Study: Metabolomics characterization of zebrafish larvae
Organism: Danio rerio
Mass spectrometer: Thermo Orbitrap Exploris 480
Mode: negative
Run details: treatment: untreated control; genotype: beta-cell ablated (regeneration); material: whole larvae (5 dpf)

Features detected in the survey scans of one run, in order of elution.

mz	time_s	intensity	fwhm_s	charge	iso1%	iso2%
96.970	597	5.5e5	9	-	-	-
127.001	598	4.2e5	4	-	-	-
93.021	599	1.0e5	5	-	-	-
126.965	600	3.0e5	17	-	-	-
120.032	600	2.0e5	13	-	-	-
127.001	601	3.6e5	38	-	-	-
202.091	601	6.8e4	33	-	-	-
116.929	601	2.0e5	5	-	-	-
85.004	603	3.5e5	3	-	-	-
121.030	603	1.9e5	3	-	-	-
120.032	604	1.7e5	11	-	-	-
94.981	606	1.1e5	12	-	-	-
96.970	607	5.3e5	13	-	-	-
124.002	607	2.4e5	11	-	-	-
116.929	607	2.0e5	7	-	-	-
112.986	607	2.0e5	8	-	-	-
121.030	607	1.8e5	4	-	-	-
83.025	608	1.4e5	5	-	-	-
75.009	609	9.3e4	10	-	-	-
85.004	613	3.6e5	10	-	-	-
126.965	613	3.0e5	7	-	-	-
83.025	613	2.5e5	4	-	-	-
112.986	613	2.1e5	6	-	-	-
98.025	613	1.1e5	5	-	-	-
85.004	615	3.8e5	9	-	-	-
120.032	616	1.9e5	4	-	-	-
121.030	619	2.1e5	3	-	-	-
119.035	621	5.5e5	38	-	-	-
116.929	621	3.5e5	13	-	-	-
120.032	621	2.5e5	12	1	6	-
124.002	621	2.3e5	7	-	-	-
94.981	621	1.7e5	22	-	-	-
83.025	623	2.5e5	5	1	5	-
106.041	623	1.1e5	5	-	-	-
74.025	624	6.4e4	21	-	-	-
116.929	625	2.5e5	15	-	-	-
124.002	625	2.3e5	10	1	4	-
112.052	626	1.5e5	191	-	-	-
88.004	626	9.8e4	36	-	-	-
121.030	627	2.1e5	4	-	-	-
83.025	629	1.7e5	7	-	-	-
83.025	631	2.8e5	4	-	-	-
120.032	632	1.9e5	7	-	-	-
112.986	632	1.7e5	5	-	-	-
98.025	636	1.7e5	3	-	-	-
117.019	636	7.6e4	6	-	-	-
85.004	637	4.4e5	25	-	-	-
103.015	637	1.5e5	94	-	-	-
93.009	637	1.4e5	3	-	-	-
227.101	638	2.2e5	8	-	-	-
152.109	638	2.1e5	8	-	-	-
243.062	638	1.0e5	24	-	-	-
243.075	638	9.7e4	8	-	-	-
319.064	638	9.1e4	7	-	-	-
235.116	638	8.9e4	11	-	-	-
505.988	638	8.1e4	43	-	-	-
252.988	638	8.0e4	18	-	-	-
213.086	638	7.9e4	13	-	-	-
165.041	638	6.4e4	36	-	-	-
94.981	639	2.5e5	4	-	-	-
271.999	640	7.6e4	25	-	-	-
133.014	640	6.2e5	37	-	-	-
116.929	640	3.3e5	7	-	-	-
179.038	640	2.9e5	43	-	-	-
120.032	640	2.1e5	15	-	-	-
134.047	640	1.1e5	72	-	-	-
119.017	640	1.1e5	34	-	-	-
202.091	640	6.3e4	18	-	-	-
196.994	641	3.6e5	24	-	-	-
265.075	641	1.9e5	43	-	-	-
196.054	641	8.4e4	23	-	-	-
151.040	641	6.9e4	102	-	-	-
241.086	641	6.8e4	9	-	-	-
112.986	642	3.7e5	8	-	-	-
124.002	642	2.5e5	3	-	-	-
94.981	642	2.3e5	5	-	-	-
137.028	642	1.4e5	38	-	-	-
227.005	642	1.4e5	49	-	-	-
78.959	642	8.3e4	41	-	-	-
121.030	642	3.1e5	4	-	-	-
270.003	642	1.8e5	23	-	-	-
174.947	642	1.3e5	25	-	-	-
191.020	643	3.9e5	42	-	-	-
166.984	643	2.1e5	57	-	-	-
124.002	644	2.8e5	31	-	-	-
179.056	644	1.1e5	26	-	-	-
87.009	644	1.1e5	89	-	-	-
157.123	644	9.4e4	144	-	-	-
147.030	644	8.1e4	35	-	-	-
173.009	644	6.1e4	33	-	-	-
131.083	644	1.6e5	19	1	9	-
156.997	644	1.3e5	108	-	-	-
102.020	644	1.0e5	131	-	-	-
101.024	645	1.7e5	13	-	-	-
183.113	646	2.6e5	13	-	-	-
187.120	646	1.5e5	9	-	-	-
74.025	646	9.0e4	56	-	-	-
130.087	647	6.2e4	77	-	-	-
323.146	647	5.9e4	9	-	-	-
174.108	648	8.0e4	10	-	-	-
94.981	649	2.7e5	8	-	-	-
255.108	649	8.5e4	15	-	-	-
116.929	649	3.7e5	12	-	-	-
112.986	650	4.0e5	6	-	-	-
156.001	650	1.0e5	43	-	-	-
221.031	651	6.3e4	25	-	-	-
140.986	652	2.3e5	49	-	-	-
232.979	653	2.4e5	57	-	-	-
120.032	653	2.1e5	11	-	-	-
173.958	653	1.2e5	57	-	-	-
112.986	654	3.6e5	11	-	-	-
89.024	654	1.6e5	46	-	-	-
101.024	656	1.7e5	10	1	6	-
154.947	656	1.3e5	58	-	-	-
182.032	656	6.9e4	43	-	-	-
121.029	657	3.7e5	17	-	-	-
94.981	657	2.4e5	14	-	-	-
232.925	657	1.6e5	57	-	-	-
117.046	657	1.5e5	40	-	-	-
115.040	658	1.5e5	111	-	-	-
96.970	659	6.5e5	12	-	-	-
99.006	659	1.1e5	42	-	-	-
174.955	659	9.0e4	57	-	-	-
226.996	659	6.1e4	53	-	-	-
218.964	663	6.4e4	43	-	-	-
210.932	664	7.6e4	62	-	-	-
85.004	664	5.5e5	19	-	-	-
185.028	664	3.8e5	85	1	10	-
202.066	664	6.2e4	53	-	-	-
120.032	669	2.2e5	9	1	11	-
94.981	669	2.1e5	6	-	-	-
202.091	669	6.4e4	10	-	-	-
112.986	669	3.2e5	4	-	-	-
208.935	670	2.0e5	81	-	-	-
97.041	672	9.1e4	67	-	-	-
96.970	673	6.4e5	7	-	-	-
116.929	673	5.5e5	29	-	-	-
202.091	673	6.3e4	4	-	-	-
83.025	674	1.3e5	11	-	-	-
103.042	674	6.4e4	11	-	-	-
121.029	675	3.6e5	25	-	-	-
112.986	675	3.5e5	4	-	-	-
94.981	676	1.9e5	4	-	-	-
105.019	676	1.3e5	56	-	-	-
112.986	677	4.0e5	10	-	-	-
101.024	677	1.8e5	20	-	-	-
236.953	680	4.1e5	66	-	-	-
272.883	680	3.8e5	66	-	-	-
195.906	680	2.8e5	66	-	-	-
182.989	681	1.4e5	93	-	-	-
314.930	681	7.6e4	23	-	-	-
120.032	683	2.0e5	16	-	-	-
75.009	685	2.4e5	3	-	-	-
98.025	685	1.7e5	3	-	-	-
89.024	685	1.6e5	67	-	-	-
112.986	691	3.6e5	5	-	-	-
117.046	691	1.3e5	105	-	-	-
121.029	694	3.4e5	49	-	-	-
101.024	695	1.7e5	20	-	-	-
120.032	697	2.1e5	7	-	-	-
105.019	697	1.1e5	29	-	-	-
96.970	699	4.4e5	7	-	-	-
85.004	702	4.9e5	42	-	-	-
162.982	703	7.2e4	144	-	-	-
116.929	704	6.3e5	23	-	-	-
112.986	704	3.4e5	20	1	4	-
88.004	704	8.1e4	83	-	-	-
74.025	704	8.1e4	88	-	-	-
126.965	704	4.1e5	102	-	-	-
120.032	704	2.1e5	7	-	-	-
116.929	706	5.9e5	5	-	-	-
111.020	706	7.5e4	132	-	-	-
202.091	706	6.2e4	13	-	-	-
97.041	706	8.2e4	11	-	-	-
202.066	706	6.5e4	8	-	-	-
98.025	707	1.2e5	3	-	-	-
85.004	711	4.8e5	9	1	3	-
96.970	711	4.6e5	21	-	-	-
103.043	711	6.6e4	3	-	-	-
196.903	715	9.1e4	74	-	-	-
202.091	715	6.5e4	7	-	-	-
202.066	715	6.5e4	33	-	-	-
192.911	716	9.2e4	18	-	-	-
273.883	718	7.8e4	32	-	-	-
116.929	720	6.4e5	13	-	-	-
117.929	720	8.2e4	82	-	-	-
85.004	721	3.9e5	9	-	-	-
97.041	721	8.8e4	58	-	-	-
158.939	721	7.7e4	16	-	-	-
237.953	722	6.8e4	16	-	-	-
116.929	723	6.2e5	3	-	-	-
255.233	725	2.5e5	120	-	-	-
116.929	726	4.6e5	4	-	-	-
127.001	726	5.5e5	142	-	-	-
124.002	726	2.3e5	49	-	-	-
101.024	726	1.7e5	19	-	-	-
98.972	726	7.5e4	18	-	-	-
96.970	727	4.9e5	10	-	-	-
185.043	727	6.6e4	63	-	-	-
104.043	729	2.0e5	127	-	-	-
